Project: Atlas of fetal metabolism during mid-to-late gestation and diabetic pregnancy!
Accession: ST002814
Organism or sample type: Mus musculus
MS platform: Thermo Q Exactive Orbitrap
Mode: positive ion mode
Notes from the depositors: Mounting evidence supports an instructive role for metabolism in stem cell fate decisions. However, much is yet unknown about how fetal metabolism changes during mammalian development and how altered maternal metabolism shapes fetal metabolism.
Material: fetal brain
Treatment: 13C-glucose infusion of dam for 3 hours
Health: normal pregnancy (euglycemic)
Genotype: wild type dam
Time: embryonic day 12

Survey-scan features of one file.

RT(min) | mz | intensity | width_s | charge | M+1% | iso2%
22.01 | 137.080 | 5.0e3 | 76 | - | - | -
22.06 | 121.019 | 2.5e4 | 205 | - | - | -
22.06 | 203.993 | 1.1e4 | 147 | - | - | -
22.06 | 118.005 | 7.6e3 | 150 | - | - | -
22.06 | 282.924 | 6.7e3 | 132 | - | - | -
22.06 | 164.024 | 5.1e3 | 49 | - | - | -
22.06 | 260.942 | 5.1e3 | 52 | - | - | -
22.06 | 335.905 | 4.1e3 | 38 | - | - | -
22.12 | 197.016 | 7.5e4 | 180 | - | - | -
22.12 | 162.045 | 1.3e4 | 215 | - | - | -
22.12 | 245.019 | 1.1e4 | 150 | - | - | -
22.12 | 143.030 | 8.4e3 | 195 | - | - | -
22.12 | 110.060 | 5.4e3 | 87 | - | - | -
22.12 | 205.118 | 4.7e3 | 56 | - | - | -
22.12 | 155.981 | 4.6e3 | 21 | - | - | -
22.12 | 91.054 | 4.5e3 | 28 | - | - | -
22.12 | 175.989 | 4.5e3 | 76 | - | - | -
22.19 | 100.024 | 6.5e3 | 154 | - | - | -
22.19 | 217.006 | 5.2e3 | 73 | - | - | -
22.19 | 263.960 | 5.2e3 | 108 | - | - | -
22.19 | 171.120 | 5.0e3 | 122 | - | - | -
22.19 | 304.986 | 4.9e3 | 73 | - | - | -
22.19 | 341.936 | 4.8e3 | 56 | - | - | -
22.19 | 150.026 | 4.4e3 | 66 | - | - | -
22.24 | 247.982 | 1.8e4 | 153 | - | - | -
22.24 | 269.003 | 1.3e4 | 125 | - | - | -
22.24 | 139.029 | 1.3e4 | 184 | - | - | -
22.24 | 125.019 | 6.2e3 | 184 | - | - | -
22.24 | 254.063 | 6.0e3 | 140 | - | - | -
22.24 | 180.101 | 5.6e3 | 126 | - | - | -
22.24 | 199.014 | 4.6e3 | 28 | - | - | -
22.30 | 164.066 | 1.5e5 | 205 | - | - | -
22.30 | 182.023 | 5.8e4 | 212 | - | - | -
22.30 | 174.000 | 2.5e4 | 163 | - | - | -
22.30 | 140.997 | 1.7e4 | 201 | - | - | -
22.30 | 95.040 | 1.3e4 | 168 | - | - | -
22.30 | 196.966 | 1.2e4 | 160 | - | - | -
22.30 | 337.939 | 9.1e3 | 143 | - | - | -
22.30 | 281.969 | 6.5e3 | 122 | - | - | -
22.30 | 191.027 | 5.2e3 | 59 | - | - | -
22.36 | 195.982 | 3.6e4 | 160 | - | - | -
22.36 | 212.174 | 3.0e4 | 42 | - | - | -
22.36 | 155.990 | 6.9e3 | 153 | - | - | -
22.36 | 271.089 | 6.7e3 | 150 | - | - | -
22.36 | 284.987 | 5.9e3 | 52 | - | - | -
22.36 | 375.924 | 5.6e3 | 87 | - | - | -
22.36 | 253.966 | 4.4e3 | 21 | - | - | -
22.42 | 166.046 | 9.8e4 | 219 | - | - | -
22.42 | 173.016 | 2.6e4 | 157 | - | - | -
22.42 | 195.977 | 2.1e4 | 173 | - | - | -
22.42 | 282.972 | 1.7e4 | 167 | - | - | -
22.42 | 403.936 | 8.2e3 | 133 | - | - | -
22.42 | 215.102 | 7.6e3 | 205 | - | - | -
22.42 | 240.997 | 6.8e3 | 136 | - | - | -
22.42 | 277.087 | 5.5e3 | 28 | - | - | -
22.47 | 135.066 | 3.5e4 | 224 | - | - | -
22.47 | 200.931 | 9.8e3 | 122 | - | - | -
22.47 | 140.021 | 6.7e3 | 157 | - | - | -
22.47 | 419.913 | 6.2e3 | 73 | - | - | -
22.53 | 157.028 | 1.2e4 | 174 | - | - | -
22.53 | 207.072 | 5.2e3 | 94 | - | - | -
22.53 | 184.056 | 4.5e3 | 49 | - | - | -
22.59 | 163.032 | 1.9e4 | 174 | - | - | -
22.59 | 212.052 | 1.8e4 | 99 | - | - | -
22.59 | 168.043 | 1.5e4 | 212 | - | - | -
22.59 | 223.985 | 9.0e3 | 147 | - | - | -
22.59 | 221.023 | 5.2e3 | 87 | - | - | -
22.59 | 189.123 | 4.5e3 | 18 | - | - | -
22.59 | 101.060 | 4.3e3 | 24 | - | - | -
22.65 | 139.017 | 1.3e5 | 194 | - | - | -
22.65 | 123.040 | 1.1e5 | 201 | - | - | -
22.65 | 141.050 | 6.3e4 | 188 | - | - | -
22.65 | 186.943 | 6.2e4 | 160 | - | - | -
22.65 | 122.006 | 5.2e4 | 164 | - | - | -
22.65 | 120.972 | 5.0e4 | 160 | - | - | -
22.65 | 212.130 | 4.7e4 | 51 | - | - | -
22.65 | 137.983 | 4.5e4 | 160 | - | - | -
22.65 | 202.921 | 4.3e4 | 157 | - | - | -
22.65 | 97.991 | 4.0e4 | 184 | - | - | -
22.65 | 274.056 | 3.2e4 | 163 | - | - | -
22.65 | 203.955 | 3.1e4 | 160 | - | - | -
22.65 | 275.090 | 2.8e4 | 153 | - | - | -
22.65 | 166.064 | 2.5e4 | 198 | - | - | -
22.65 | 291.067 | 2.2e4 | 145 | - | - | -
22.65 | 197.008 | 1.9e4 | 129 | - | - | -
22.65 | 136.949 | 1.8e4 | 157 | - | - | -
22.65 | 96.957 | 1.5e4 | 160 | - | - | -
22.65 | 268.892 | 1.3e4 | 153 | - | - | -
22.65 | 220.919 | 9.3e3 | 28 | - | - | -
22.65 | 124.004 | 8.6e3 | 150 | - | - | -
22.65 | 304.936 | 8.3e3 | 139 | - | - | -
22.65 | 159.007 | 6.9e3 | 154 | - | - | -
22.70 | 128.953 | 9.6e4 | 180 | - | - | -
22.70 | 162.929 | 4.1e4 | 157 | - | - | -
22.70 | 124.097 | 3.9e4 | 664 | - | - | -
22.70 | 226.936 | 2.3e4 | 160 | - | - | -
22.70 | 290.033 | 1.9e4 | 156 | - | - | -
22.70 | 356.004 | 1.3e4 | 115 | - | - | -
22.70 | 340.027 | 1.1e4 | 21 | - | - | -
22.70 | 234.917 | 9.4e3 | 28 | - | - | -
22.70 | 188.941 | 9.2e3 | 157 | - | - | -
22.70 | 114.055 | 7.8e3 | 256 | - | - | -
22.76 | 212.009 | 2.1e4 | 38 | - | - | -
22.76 | 126.052 | 1.5e4 | 20 | - | - | -
22.76 | 296.050 | 1.4e4 | 40 | - | - | -
22.76 | 173.128 | 1.3e4 | 224 | - | - | -
22.76 | 223.063 | 9.7e3 | 17 | - | - | -
22.76 | 277.956 | 8.9e3 | 157 | - | - | -
22.76 | 202.068 | 8.8e3 | 156 | - | - | -
22.76 | 159.101 | 8.0e3 | 195 | - | - | -
22.82 | 304.247 | 6.9e4 | 30 | 1 | 17 | -
22.82 | 258.205 | 2.7e4 | 23 | - | - | -
22.82 | 346.980 | 2.3e4 | 145 | - | - | -
22.82 | 374.902 | 2.2e4 | 145 | - | - | -
22.82 | 313.189 | 2.1e4 | 20 | - | - | -
22.82 | 353.205 | 1.9e4 | 27 | - | - | -
22.82 | 418.891 | 1.9e4 | 26 | - | - | -
22.82 | 255.231 | 1.4e4 | 30 | - | - | -
22.82 | 246.195 | 1.4e4 | 13 | - | - | -
22.82 | 408.367 | 1.4e4 | 20 | - | - | -
22.82 | 243.137 | 1.4e4 | 30 | - | - | -
22.82 | 111.117 | 1.2e4 | 740 | - | - | -
22.87 | 149.023 | 1.7e5 | 23 | 1 | 8 | -
22.87 | 290.268 | 1.4e5 | 23 | 1 | 19 | -
22.87 | 432.236 | 1.1e5 | 23 | 1 | 25 | -
22.87 | 447.913 | 1.0e5 | 16 | - | - | -
22.87 | 449.910 | 8.5e4 | 16 | - | - | -
22.87 | 415.210 | 6.9e4 | 23 | 1 | 29 | -
22.87 | 212.086 | 6.8e4 | 217 | - | - | -
22.87 | 329.004 | 5.5e4 | 23 | - | - | -
22.87 | 295.237 | 4.9e4 | 20 | - | - | -
22.87 | 332.278 | 4.2e4 | 20 | - | - | -
22.87 | 258.242 | 4.2e4 | 20 | - | - | -
22.87 | 315.252 | 3.9e4 | 20 | - | - | -
22.87 | 351.936 | 2.9e4 | 152 | - | - | -
22.87 | 353.265 | 2.9e4 | 16 | - | - | -
22.87 | 211.169 | 2.9e4 | 27 | - | - | -
22.87 | 244.226 | 2.9e4 | 23 | - | - | -
22.87 | 297.959 | 2.8e4 | 180 | - | - | -
22.87 | 288.252 | 2.7e4 | 23 | - | - | -
22.87 | 318.299 | 2.6e4 | 16 | - | - | -
22.87 | 256.226 | 2.6e4 | 23 | - | - | -
22.87 | 267.205 | 2.5e4 | 20 | - | - | -
22.87 | 297.158 | 2.3e4 | 27 | - | - | -
22.87 | 316.283 | 2.2e4 | 20 | - | - | -
22.87 | 249.185 | 2.2e4 | 16 | - | - | -
22.87 | 222.148 | 2.2e4 | 20 | - | - | -
22.87 | 306.299 | 2.1e4 | 16 | - | - | -
22.87 | 394.351 | 2.0e4 | 20 | - | - | -
22.87 | 438.377 | 2.0e4 | 23 | - | - | -
22.87 | 375.936 | 2.0e4 | 27 | - | - | -
22.87 | 287.221 | 1.9e4 | 27 | - | - | -
22.87 | 328.201 | 1.8e4 | 20 | - | - | -
22.87 | 161.096 | 1.7e4 | 20 | - | - | -
22.87 | 378.899 | 1.6e4 | 27 | - | - | -
22.87 | 286.200 | 1.6e4 | 23 | - | - | -
22.87 | 166.086 | 1.6e4 | 30 | - | - | -
22.87 | 232.190 | 1.6e4 | 23 | - | - | -
22.87 | 262.237 | 1.6e4 | 20 | - | - | -
22.87 | 299.257 | 1.5e4 | 23 | - | - | -
22.87 | 212.111 | 1.5e4 | 23 | - | - | -
22.87 | 242.210 | 1.5e4 | 23 | - | - | -
22.87 | 293.221 | 1.3e4 | 20 | - | - | -
22.87 | 212.067 | 1.3e4 | 34 | - | - | -
22.87 | 201.184 | 1.3e4 | 30 | - | - | -
22.87 | 482.403 | 1.2e4 | 23 | - | - | -
22.87 | 292.283 | 1.1e4 | 13 | - | - | -
22.87 | 373.944 | 1.1e4 | 20 | - | - | -
22.87 | 188.164 | 1.1e4 | 44 | - | - | -
22.87 | 316.187 | 9.8e3 | 13 | - | - | -
22.87 | 283.164 | 9.1e3 | 17 | - | - | -
22.87 | 192.159 | 7.9e3 | 269 | - | - | -
22.92 | 238.179 | 1.2e5 | 23 | 1 | 16 | -
22.92 | 250.179 | 1.0e5 | 23 | 1 | 18 | -
22.92 | 278.210 | 8.9e4 | 20 | 1 | 17 | -
22.92 | 430.886 | 8.6e4 | 20 | - | - | -
22.92 | 432.883 | 6.5e4 | 20 | - | - | -
22.92 | 205.085 | 5.4e4 | 27 | - | - | -
22.92 | 445.916 | 5.4e4 | 20 | - | - | -
22.92 | 212.126 | 5.2e4 | 27 | - | - | -
22.92 | 272.257 | 5.0e4 | 20 | - | - | -
22.92 | 330.168 | 4.9e4 | 27 | 1 | 21 | -
22.92 | 428.889 | 4.6e4 | 20 | - | - | -
22.92 | 190.049 | 4.3e4 | 27 | - | - | -
22.92 | 213.094 | 4.3e4 | 23 | - | - | -
22.92 | 200.164 | 4.3e4 | 23 | - | - | -
22.92 | 406.221 | 4.0e4 | 23 | 1 | 24 | -
22.92 | 212.013 | 3.7e4 | 47 | - | - | -
22.92 | 300.288 | 3.5e4 | 20 | - | - | -
22.92 | 451.907 | 3.4e4 | 20 | - | - | -
22.92 | 423.247 | 3.1e4 | 23 | - | - | -
22.92 | 381.296 | 2.9e4 | 20 | - | - | -
22.92 | 680.477 | 2.9e4 | 20 | 1 | 49 | -
22.92 | 434.880 | 2.8e4 | 13 | - | - | -
22.92 | 330.216 | 2.7e4 | 23 | - | - | -
22.92 | 370.232 | 2.7e4 | 30 | - | - | -
22.92 | 212.081 | 2.7e4 | 211 | - | - | -
22.92 | 231.116 | 2.6e4 | 30 | - | - | -
22.92 | 196.080 | 2.5e4 | 54 | - | - | -
22.92 | 212.136 | 2.2e4 | 37 | - | - | -
22.92 | 216.195 | 1.9e4 | 23 | - | - | -
22.92 | 376.340 | 1.8e4 | 16 | - | - | -
22.92 | 336.325 | 1.7e4 | 20 | - | - | -
22.92 | 310.200 | 1.7e4 | 20 | - | - | -
22.92 | 163.075 | 1.7e4 | 27 | - | - | -
22.92 | 193.158 | 1.7e4 | 23 | - | - | -
22.92 | 545.997 | 1.7e4 | 34 | - | - | -
22.92 | 286.273 | 1.6e4 | 16 | - | - | -
22.92 | 327.076 | 1.6e4 | 13 | - | - | -
22.92 | 226.179 | 1.5e4 | 30 | - | - | -
22.92 | 257.221 | 1.5e4 | 20 | - | - | -
22.92 | 240.195 | 1.5e4 | 16 | - | - | -
22.92 | 230.210 | 1.5e4 | 16 | - | - | -
22.92 | 91.054 | 1.4e4 | 20 | - | - | -
22.92 | 284.196 | 1.3e4 | 34 | - | - | -
22.92 | 146.117 | 1.3e4 | 36 | - | - | -
22.92 | 388.210 | 1.3e4 | 20 | - | - | -
22.92 | 283.262 | 1.2e4 | 16 | - | - | -
22.92 | 221.016 | 1.2e4 | 33 | - | - | -
22.92 | 241.215 | 1.1e4 | 44 | - | - | -
22.92 | 179.106 | 9.7e3 | 30 | - | - | -
22.92 | 200.172 | 9.3e3 | 125 | - | - | -
22.92 | 270.242 | 8.9e3 | 13 | - | - | -
22.92 | 239.127 | 8.6e3 | 16 | - | - | -
22.92 | 209.153 | 8.6e3 | 26 | - | - | -
22.92 | 190.143 | 8.0e3 | 266 | - | - | -
22.98 | 237.195 | 2.4e5 | 23 | 1 | 15 | -
22.98 | 338.340 | 2.2e5 | 20 | 1 | 21 | -
22.98 | 400.243 | 2.2e5 | 30 | 1 | 21 | -
22.98 | 249.195 | 1.3e5 | 20 | 1 | 16 | -
22.98 | 236.073 | 1.2e5 | 23 | - | - | -
22.98 | 256.262 | 1.1e5 | 20 | 1 | 18 | -
22.98 | 383.216 | 1.0e5 | 30 | 1 | 22 | -
22.98 | 117.070 | 9.4e4 | 27 | 1 | 10 | -
22.98 | 200.200 | 5.1e4 | 16 | - | - | -
22.98 | 405.198 | 5.0e4 | 27 | - | - | -
22.98 | 172.169 | 4.1e4 | 20 | - | - | -
22.98 | 186.185 | 4.0e4 | 23 | - | - | -
22.98 | 220.169 | 3.8e4 | 20 | - | - | -
22.98 | 219.047 | 3.6e4 | 20 | - | - | -
22.98 | 214.179 | 3.2e4 | 27 | - | - | -
22.98 | 284.294 | 2.5e4 | 26 | - | - | -
22.98 | 212.118 | 2.4e4 | 33 | - | - | -
22.98 | 355.367 | 2.4e4 | 17 | - | - | -
22.98 | 242.247 | 2.3e4 | 17 | - | - | -
22.98 | 214.216 | 2.3e4 | 13 | - | - | -
22.98 | 261.158 | 2.1e4 | 27 | - | - | -
22.98 | 194.153 | 2.1e4 | 26 | - | - | -
22.98 | 224.200 | 2.0e4 | 16 | - | - | -
22.98 | 198.185 | 2.0e4 | 23 | - | - | -
22.98 | 299.304 | 2.0e4 | 37 | - | - | -
22.98 | 241.085 | 2.0e4 | 26 | - | - | -
22.98 | 251.175 | 2.0e4 | 16 | - | - | -
22.98 | 177.127 | 2.0e4 | 20 | - | - | -
22.98 | 165.102 | 1.9e4 | 20 | - | - | -
22.98 | 212.078 | 1.9e4 | 79 | - | - | -
22.98 | 225.195 | 1.9e4 | 23 | - | - | -
22.98 | 219.098 | 1.9e4 | 16 | - | - | -
22.98 | 335.156 | 1.8e4 | 27 | - | - | -
22.98 | 162.112 | 1.7e4 | 30 | - | - | -
22.98 | 240.170 | 1.6e4 | 30 | - | - | -
22.98 | 144.138 | 1.6e4 | 26 | - | - | -
22.98 | 174.148 | 1.6e4 | 27 | - | - | -
22.98 | 336.179 | 1.4e4 | 27 | - | - | -
22.98 | 182.117 | 1.3e4 | 26 | - | - | -
22.98 | 234.184 | 1.3e4 | 20 | - | - | -
22.98 | 270.278 | 1.3e4 | 13 | - | - | -
22.98 | 370.980 | 1.2e4 | 34 | - | - | -
22.98 | 315.148 | 1.2e4 | 13 | - | - | -
22.98 | 119.085 | 1.1e4 | 30 | - | - | -
22.98 | 400.886 | 1.0e4 | 56 | - | - | -
22.98 | 267.171 | 1.0e4 | 20 | - | - | -
22.98 | 396.914 | 9.5e3 | 74 | - | - | -
22.98 | 209.059 | 9.4e3 | 20 | - | - | -
23.04 | 181.133 | 5.0e4 | 20 | - | - | -
23.04 | 188.957 | 4.1e4 | 23 | - | - | -
23.04 | 210.185 | 4.1e4 | 20 | - | - | -
23.04 | 190.957 | 3.6e4 | 26 | - | - | -
23.04 | 151.086 | 3.6e4 | 26 | - | - | -
23.04 | 180.101 | 2.5e4 | 30 | - | - | -
23.04 | 212.072 | 2.2e4 | 30 | - | - | -
23.04 | 236.200 | 2.0e4 | 17 | - | - | -
23.04 | 212.115 | 1.8e4 | 58 | - | - | -
23.04 | 162.091 | 1.8e4 | 20 | - | - | -
23.04 | 226.122 | 1.7e4 | 13 | - | - | -
23.04 | 230.117 | 1.6e4 | 26 | - | - | -
23.04 | 156.138 | 1.5e4 | 33 | - | - | -
23.04 | 95.061 | 1.4e4 | 77 | - | - | -
23.04 | 154.122 | 1.3e4 | 30 | - | - | -
23.04 | 170.153 | 1.2e4 | 33 | - | - | -
23.04 | 247.179 | 1.2e4 | 13 | - | - | -
23.04 | 168.138 | 9.6e3 | 91 | - | - | -
23.04 | 164.107 | 8.3e3 | 27 | - | - | -
23.04 | 166.122 | 8.0e3 | 24 | - | - | -
23.04 | 250.190 | 7.7e3 | 20 | - | - | -
23.09 | 220.132 | 1.0e5 | 20 | 1 | 16 | -
23.09 | 202.122 | 9.4e4 | 16 | - | - | -
23.09 | 169.133 | 8.1e4 | 26 | - | - | -
23.09 | 195.185 | 2.1e4 | 13 | - | - | -
23.09 | 181.169 | 2.1e4 | 16 | - | - | -
23.09 | 433.355 | 1.3e4 | 27 | - | - | -
23.09 | 125.107 | 9.0e3 | 13 | - | - | -
23.15 | 158.096 | 3.3e4 | 20 | - | - | -
23.15 | 226.158 | 2.4e4 | 17 | - | - | -
23.15 | 147.076 | 1.1e4 | 107 | - | - | -
23.15 | 139.122 | 1.0e4 | 13 | - | - | -
23.15 | 132.076 | 6.5e3 | 100 | - | - | -
23.15 | 224.907 | 6.1e3 | 100 | - | - | -
23.20 | 246.242 | 2.4e5 | 17 | 1 | 15 | -
23.20 | 218.211 | 7.7e4 | 20 | 1 | 12 | -
23.20 | 122.060 | 5.0e4 | 31 | - | - | -
23.20 | 144.080 | 2.1e4 | 24 | - | - | -
23.20 | 195.112 | 1.5e4 | 24 | - | - | -
23.20 | 219.148 | 8.8e3 | 61 | - | - | -
23.20 | 285.289 | 7.6e3 | 14 | - | - | -
23.20 | 642.600 | 6.3e3 | 39 | - | - | -
23.20 | 113.060 | 4.6e3 | 28 | - | - | -
23.26 | 184.169 | 1.9e4 | 38 | - | - | -
23.26 | 212.174 | 1.9e4 | 42 | - | - | -
23.26 | 138.066 | 1.7e4 | 45 | - | - | -
23.26 | 198.054 | 9.4e3 | 14 | - | - | -
23.26 | 234.090 | 6.2e3 | 61 | - | - | -
23.26 | 130.065 | 6.1e3 | 17 | - | - | -
23.26 | 142.026 | 4.7e3 | 47 | - | - | -
23.32 | 128.070 | 5.3e3 | 61 | - | - | -
23.38 | 210.929 | 6.6e3 | 108 | - | - | -
23.38 | 196.117 | 5.8e3 | 217 | - | - | -
23.38 | 137.024 | 4.1e3 | 72 | - | - | -
23.44 | 281.265 | 4.5e3 | 94 | - | - | -
23.44 | 215.157 | 4.2e3 | 72 | - | - | -
23.50 | 151.032 | 6.1e3 | 18 | - | - | -
23.56 | 298.345 | 6.5e3 | 40 | - | - | -
23.56 | 216.941 | 4.8e3 | 65 | - | - | -
23.56 | 91.054 | 4.1e3 | 33 | - | - | -
23.62 | 186.952 | 1.5e4 | 155 | - | - | -
23.62 | 212.075 | 9.7e3 | 44 | - | - | -
23.62 | 270.314 | 8.0e3 | 43 | - | - | -
23.62 | 159.065 | 4.1e3 | 50 | - | - | -
23.68 | 169.001 | 1.3e4 | 129 | - | - | -
23.68 | 164.970 | 1.1e4 | 110 | - | - | -
23.68 | 183.017 | 5.1e3 | 54 | - | - | -
23.68 | 309.179 | 3.9e3 | 29 | - | - | -
23.68 | 129.066 | 3.7e3 | 33 | - | - | -
23.74 | 207.017 | 1.5e4 | 143 | - | - | -
23.74 | 216.978 | 7.1e3 | 147 | - | - | -
23.74 | 366.072 | 5.7e3 | 94 | - | - | -
23.74 | 170.997 | 5.1e3 | 108 | - | - | -
23.74 | 254.149 | 3.5e3 | 25 | - | - | -
23.80 | 178.986 | 5.0e4 | 132 | - | - | -
23.80 | 242.283 | 2.6e4 | 47 | 1 | 17 | -
23.80 | 200.967 | 2.5e4 | 156 | - | - | -
23.80 | 214.252 | 1.9e4 | 64 | - | - | -
23.80 | 210.028 | 1.5e4 | 146 | - | - | -
23.80 | 196.012 | 1.5e4 | 132 | - | - | -
23.80 | 181.996 | 1.1e4 | 111 | - | - | -
23.80 | 202.963 | 9.9e3 | 132 | - | - | -
23.80 | 212.024 | 6.6e3 | 140 | - | - | -
23.80 | 296.257 | 4.4e3 | 40 | - | - | -
23.86 | 193.001 | 1.1e5 | 136 | 1 | 7 | 37
23.86 | 214.983 | 1.9e4 | 167 | - | - | -
23.86 | 212.174 | 1.7e4 | 22 | - | - | -
23.86 | 196.994 | 5.8e3 | 104 | - | - | -
23.86 | 181.014 | 5.2e3 | 72 | - | - | -
23.86 | 139.987 | 4.5e3 | 72 | - | - | -
23.86 | 178.122 | 4.3e3 | 47 | - | - | -
23.86 | 371.314 | 3.4e3 | 22 | - | - | -
23.92 | 180.981 | 1.9e4 | 132 | - | - | -
23.92 | 212.014 | 1.6e4 | 62 | - | - | -
24.04 | 198.008 | 6.9e3 | 115 | - | - | -
24.04 | 244.262 | 5.1e3 | 29 | - | - | -
24.10 | 154.990 | 5.0e4 | 54 | - | - | -
24.10 | 196.016 | 1.9e4 | 33 | - | - | -
24.10 | 113.964 | 9.2e3 | 40 | - | - | -
24.10 | 156.990 | 6.8e3 | 112 | - | - | -
24.10 | 322.035 | 5.1e3 | 83 | - | - | -
24.10 | 113.060 | 4.5e3 | 72 | - | - | -
24.22 | 209.012 | 5.2e3 | 101 | - | - | -
24.29 | 212.115 | 7.7e3 | 29 | - | - | -
24.29 | 237.185 | 4.8e3 | 47 | - | - | -
24.29 | 361.210 | 4.2e3 | 43 | - | - | -
24.29 | 212.163 | 3.6e3 | 18 | - | - | -
24.34 | 140.070 | 3.9e3 | 29 | - | - | -
24.46 | 212.174 | 1.8e4 | 32 | - | - | -
24.52 | 212.072 | 7.6e3 | 40 | - | - | -
24.52 | 391.959 | 7.1e3 | 161 | - | - | -
24.52 | 230.130 | 6.5e3 | 32 | - | - | -
24.58 | 188.091 | 4.2e3 | 33 | - | - | -
24.58 | 185.128 | 3.7e3 | 36 | - | - | -
24.70 | 212.014 | 3.3e4 | 18 | - | - | -
24.70 | 171.053 | 1.0e4 | 217 | - | - | -
24.70 | 201.148 | 5.6e3 | 136 | - | - | -
24.70 | 139.075 | 5.2e3 | 206 | - | - | -
24.70 | 218.109 | 4.9e3 | 78 | - | - | -
24.70 | 211.143 | 4.3e3 | 51 | - | - | -
24.76 | 408.366 | 4.5e3 | 65 | - | - | -
24.76 | 184.096 | 4.1e3 | 36 | - | - | -
24.82 | 323.168 | 5.3e3 | 139 | - | - | -
24.82 | 155.142 | 4.5e3 | 22 | - | - | -
24.82 | 371.314 | 4.0e3 | 64 | - | - | -
24.88 | 171.119 | 6.2e3 | 96 | - | - | -
